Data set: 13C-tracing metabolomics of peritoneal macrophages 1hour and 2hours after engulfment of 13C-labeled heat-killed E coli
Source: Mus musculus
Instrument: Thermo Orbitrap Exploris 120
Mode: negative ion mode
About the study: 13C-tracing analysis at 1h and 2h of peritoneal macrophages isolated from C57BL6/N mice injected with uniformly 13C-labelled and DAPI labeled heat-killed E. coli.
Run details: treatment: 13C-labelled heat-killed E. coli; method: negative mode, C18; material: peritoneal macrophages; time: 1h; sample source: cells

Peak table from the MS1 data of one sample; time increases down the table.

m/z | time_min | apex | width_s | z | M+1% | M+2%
629.369 | 2.59 | 1.6e5 | 9 | - | - | -
509.261 | 2.59 | 1.5e5 | 5 | - | - | -
700.988 | 2.59 | 1.4e5 | 4 | - | - | -
737.517 | 2.59 | 1.0e5 | 5 | - | - | -
335.022 | 2.59 | 1.0e5 | 2 | - | - | -
278.055 | 2.59 | 8.2e4 | 2 | - | - | -
241.217 | 2.59 | 2.7e5 | 2 | - | - | -
509.342 | 2.59 | 2.6e5 | 6 | - | - | -
411.288 | 2.59 | 1.3e5 | 6 | - | - | -
821.566 | 2.59 | 1.1e5 | 3 | - | - | -
737.492 | 2.59 | 9.3e4 | 3 | - | - | -
522.221 | 2.59 | 8.7e4 | 3 | - | - | -
91.317 | 2.60 | 3.5e5 | 6 | - | - | -
128.010 | 2.60 | 2.8e5 | 20 | - | - | -
545.238 | 2.60 | 2.4e5 | 4 | - | - | -
443.234 | 2.60 | 2.4e5 | 2 | - | - | -
818.591 | 2.60 | 2.0e5 | 12 | - | - | -
127.341 | 2.60 | 1.6e5 | 2 | - | - | -
779.575 | 2.60 | 1.4e5 | 6 | - | - | -
378.294 | 2.60 | 1.3e5 | 3 | - | - | -
91.816 | 2.60 | 1.1e5 | 2 | - | - | -
91.567 | 2.60 | 9.0e4 | 28 | - | - | -
256.236 | 2.60 | 8.8e4 | 2 | - | - | -
405.304 | 2.60 | 7.9e4 | 2 | - | - | -
367.246 | 2.60 | 4.2e5 | 5 | - | - | -
459.255 | 2.60 | 2.8e5 | 32 | - | - | -
471.274 | 2.60 | 1.8e5 | 9 | - | - | -
80.002 | 2.60 | 1.4e5 | 5 | - | - | -
791.564 | 2.60 | 1.3e5 | 2 | - | - | -
405.286 | 2.60 | 1.2e5 | 3 | - | - | -
112.015 | 2.60 | 1.1e5 | 13 | - | - | -
168.989 | 2.60 | 1.1e5 | 5 | - | - | -
415.211 | 2.60 | 1.1e5 | 4 | - | - | -
315.254 | 2.60 | 1.1e5 | 9 | - | - | -
760.513 | 2.60 | 9.6e4 | 2 | - | - | -
327.180 | 2.60 | 9.6e4 | 5 | - | - | -
740.500 | 2.60 | 1.5e5 | 16 | - | - | -
899.566 | 2.60 | 1.2e5 | 2 | - | - | -
114.949 | 2.60 | 1.1e5 | 4 | - | - | -
586.531 | 2.60 | 1.0e5 | 2 | - | - | -
120.032 | 2.61 | 4.6e5 | 116 | - | - | -
370.262 | 2.61 | 3.3e5 | 19 | - | - | -
241.073 | 2.61 | 1.9e5 | 8 | - | - | -
135.042 | 2.61 | 1.4e5 | 3 | - | - | -
525.357 | 2.61 | 1.3e5 | 8 | - | - | -
101.024 | 2.61 | 9.3e4 | 5 | - | - | -
389.333 | 2.61 | 2.6e5 | 3 | - | - | -
71.014 | 2.61 | 2.0e5 | 33 | - | - | -
523.341 | 2.61 | 1.8e5 | 20 | - | - | -
612.386 | 2.61 | 1.3e5 | 7 | - | - | -
392.284 | 2.61 | 1.2e5 | 5 | - | - | -
700.484 | 2.61 | 1.2e5 | 4 | - | - | -
705.571 | 2.61 | 1.0e5 | 2 | - | - | -
98.619 | 2.61 | 7.6e4 | 2 | - | - | -
415.262 | 2.62 | 2.7e5 | 1 | - | - | -
134.897 | 2.62 | 2.4e5 | 2 | - | - | -
342.173 | 2.62 | 2.3e5 | 2 | - | - | -
173.046 | 2.62 | 1.5e5 | 6 | - | - | -
335.236 | 2.62 | 1.3e5 | 2 | - | - | -
134.865 | 2.62 | 1.3e5 | 10 | - | - | -
112.999 | 2.62 | 1.5e5 | 18 | - | - | -
127.341 | 2.62 | 1.3e5 | 1 | - | - | -
129.056 | 2.62 | 8.8e4 | 5 | - | - | -
733.502 | 2.62 | 8.5e4 | 2 | - | - | -
872.574 | 2.63 | 4.3e5 | 3 | 1 | 37 | -
825.565 | 2.63 | 3.3e5 | 4 | 1 | 54 | -
365.289 | 2.63 | 1.9e5 | 9 | - | - | -
736.988 | 2.63 | 1.6e5 | 3 | - | - | -
313.165 | 2.63 | 1.1e5 | 9 | - | - | -
844.606 | 2.63 | 1.1e5 | 2 | - | - | -
331.284 | 2.63 | 1.1e5 | 8 | - | - | -
479.119 | 2.63 | 9.4e4 | 1 | - | - | -
871.691 | 2.63 | 8.8e4 | 2 | - | - | -
148.994 | 2.63 | 8.1e4 | 3 | - | - | -
158.912 | 2.63 | 1.9e5 | 3 | - | - | -
762.585 | 2.63 | 1.5e5 | 14 | - | - | -
542.300 | 2.63 | 1.2e5 | 2 | - | - | -
88.004 | 2.64 | 1.2e5 | 24 | - | - | -
592.336 | 2.64 | 9.8e4 | 2 | - | - | -
448.239 | 2.64 | 9.5e4 | 3 | - | - | -
115.040 | 2.64 | 9.3e4 | 2 | - | - | -
513.303 | 2.64 | 8.2e4 | 3 | - | - | -
297.244 | 2.64 | 6.9e4 | 2 | - | - | -
134.897 | 2.64 | 2.6e5 | 2 | - | - | -
819.595 | 2.64 | 1.2e5 | 2 | - | - | -
635.475 | 2.64 | 9.3e4 | 1 | - | - | -
777.626 | 2.64 | 3.0e5 | 2 | 1 | 54 | -
97.328 | 2.64 | 2.1e5 | 1 | - | - | -
447.244 | 2.64 | 1.8e5 | 10 | - | - | -
323.190 | 2.64 | 1.7e5 | 2 | - | - | -
127.341 | 2.64 | 1.4e5 | 1 | - | - | -
132.954 | 2.64 | 1.3e5 | 8 | - | - | -
577.264 | 2.64 | 9.1e4 | 2 | - | - | -
146.035 | 2.64 | 8.2e4 | 2 | - | - | -
547.235 | 2.64 | 7.8e4 | 4 | - | - | -
701.147 | 2.64 | 6.8e4 | 2 | - | - | -
604.355 | 2.64 | 6.7e4 | 6 | - | - | -
711.506 | 2.65 | 2.1e5 | 2 | - | - | -
351.231 | 2.65 | 1.5e5 | 27 | - | - | -
798.537 | 2.65 | 1.2e5 | 3 | - | - | -
398.258 | 2.65 | 1.1e5 | 9 | - | - | -
773.634 | 2.65 | 1.1e5 | 6 | - | - | -
595.371 | 2.65 | 1.0e5 | 2 | - | - | -
869.611 | 2.65 | 8.5e4 | 1 | - | - | -
797.555 | 2.65 | 9.7e4 | 5 | - | - | -
396.296 | 2.65 | 9.4e4 | 3 | - | - | -
389.331 | 2.66 | 1.8e5 | 3 | - | - | -
278.050 | 2.66 | 1.1e5 | 6 | - | - | -
566.248 | 2.66 | 1.0e5 | 2 | - | - | -
501.230 | 2.66 | 9.7e4 | 6 | - | - | -
144.041 | 2.66 | 1.4e5 | 5 | - | - | -
405.286 | 2.66 | 7.7e4 | 3 | - | - | -
455.279 | 2.67 | 2.6e5 | 8 | - | - | -
787.550 | 2.67 | 2.5e5 | 1 | - | - | -
602.357 | 2.67 | 2.0e5 | 9 | - | - | -
443.234 | 2.67 | 2.0e5 | 3 | - | - | -
792.576 | 2.67 | 1.8e5 | 4 | 1 | 51 | -
700.485 | 2.67 | 1.4e5 | 3 | - | - | -
451.291 | 2.67 | 1.2e5 | 4 | - | - | -
518.263 | 2.67 | 9.4e4 | 4 | - | - | -
369.268 | 2.67 | 7.2e5 | 3 | - | - | -
659.544 | 2.67 | 4.5e5 | 1 | 1 | 40 | -
465.085 | 2.67 | 3.7e5 | 2 | - | - | -
254.221 | 2.67 | 3.4e5 | 3 | - | - | -
339.231 | 2.67 | 2.6e5 | 14 | - | - | -
134.897 | 2.67 | 2.6e5 | 3 | - | - | -
488.271 | 2.67 | 2.6e5 | 9 | - | - | -
499.251 | 2.67 | 2.2e5 | 3 | - | - | -
467.082 | 2.67 | 2.1e5 | 2 | - | - | -
97.328 | 2.67 | 2.1e5 | 3 | - | - | -
127.341 | 2.67 | 1.6e5 | 4 | - | - | -
518.281 | 2.67 | 1.6e5 | 10 | - | - | -
492.192 | 2.67 | 1.2e5 | 5 | - | - | -
307.195 | 2.67 | 1.2e5 | 2 | - | - | -
369.241 | 2.67 | 1.2e5 | 4 | - | - | -
133.992 | 2.67 | 1.0e5 | 3 | - | - | -
114.949 | 2.67 | 9.9e4 | 4 | - | - | -
740.538 | 2.67 | 9.1e4 | 4 | - | - | -
365.226 | 2.68 | 6.5e5 | 1 | 1 | 22 | 23
532.299 | 2.68 | 1.9e5 | 12 | - | - | -
554.346 | 2.68 | 1.7e5 | 6 | - | - | -
504.211 | 2.68 | 1.3e5 | 15 | - | - | -
297.244 | 2.68 | 9.3e4 | 2 | - | - | -
415.262 | 2.68 | 8.3e4 | 2 | - | - | -
395.293 | 2.68 | 3.6e5 | 41 | - | - | -
483.328 | 2.68 | 3.1e5 | 63 | - | - | -
847.567 | 2.68 | 1.4e5 | 7 | - | - | -
486.274 | 2.69 | 5.4e5 | 60 | - | - | -
505.206 | 2.69 | 2.7e5 | 16 | - | - | -
93.021 | 2.69 | 1.9e5 | 3 | - | - | -
128.035 | 2.69 | 1.6e5 | 14 | - | - | -
335.236 | 2.69 | 1.5e5 | 3 | - | - | -
126.905 | 2.69 | 1.5e5 | 14 | - | - | -
389.276 | 2.69 | 7.8e4 | 5 | - | - | -
83.025 | 2.69 | 3.7e5 | 2 | - | - | -
389.287 | 2.69 | 1.4e5 | 4 | - | - | -
411.288 | 2.69 | 1.1e5 | 3 | - | - | -
125.900 | 2.69 | 9.8e4 | 5 | - | - | -
538.397 | 2.69 | 9.6e4 | 1 | - | - | -
586.362 | 2.69 | 2.5e5 | 5 | - | - | -
299.259 | 2.69 | 2.2e5 | 2 | - | - | -
744.554 | 2.69 | 1.8e5 | 17 | - | - | -
851.580 | 2.69 | 1.8e5 | 1 | - | - | -
583.513 | 2.70 | 7.1e5 | 3 | 1 | 32 | -
530.302 | 2.70 | 6.2e5 | 7 | 1 | 27 | -
445.247 | 2.70 | 3.2e5 | 2 | - | - | -
681.552 | 2.70 | 1.9e5 | 5 | - | - | -
248.582 | 2.70 | 1.8e5 | 11 | - | - | -
185.075 | 2.70 | 1.7e5 | 6 | - | - | -
686.468 | 2.70 | 1.6e5 | 4 | - | - | -
178.067 | 2.70 | 1.4e5 | 2 | - | - | -
618.484 | 2.70 | 1.3e5 | 11 | - | - | -
349.205 | 2.70 | 9.4e4 | 2 | - | - | -
687.579 | 2.70 | 9.2e4 | 2 | - | - | -
421.227 | 2.70 | 6.9e4 | 3 | - | - | -
365.280 | 2.70 | 6.9e5 | 10 | - | - | -
768.512 | 2.70 | 1.6e5 | 11 | - | - | -
736.488 | 2.70 | 1.5e5 | 2 | - | - | -
673.482 | 2.70 | 8.2e4 | 2 | - | - | -
393.313 | 2.70 | 7.8e4 | 3 | - | - | -
148.994 | 2.71 | 1.1e5 | 11 | - | - | -
173.046 | 2.71 | 9.0e4 | 2 | - | - | -
794.528 | 2.71 | 1.6e5 | 7 | - | - | -
787.532 | 2.71 | 1.1e5 | 11 | - | - | -
842.592 | 2.71 | 1.1e5 | 2 | - | - | -
169.834 | 2.72 | 1.2e5 | 2 | - | - | -
526.203 | 2.72 | 1.1e5 | 2 | - | - | -
84.009 | 2.72 | 5.8e5 | 35 | - | - | -
509.337 | 2.72 | 3.9e5 | 26 | - | - | -
731.436 | 2.72 | 3.7e5 | 59 | - | - | -
509.342 | 2.72 | 2.5e5 | 5 | - | - | -
68.996 | 2.72 | 1.5e5 | 15 | - | - | -
135.042 | 2.72 | 1.3e5 | 75 | - | - | -
868.607 | 2.72 | 1.3e5 | 16 | - | - | -
501.248 | 2.72 | 1.1e5 | 6 | - | - | -
484.331 | 2.72 | 8.9e4 | 2 | - | - | -
593.259 | 2.72 | 8.4e4 | 2 | - | - | -
766.516 | 2.73 | 5.0e5 | 50 | - | - | -
823.645 | 2.73 | 1.3e5 | 7 | - | - | -
396.296 | 2.73 | 1.2e5 | 15 | - | - | -
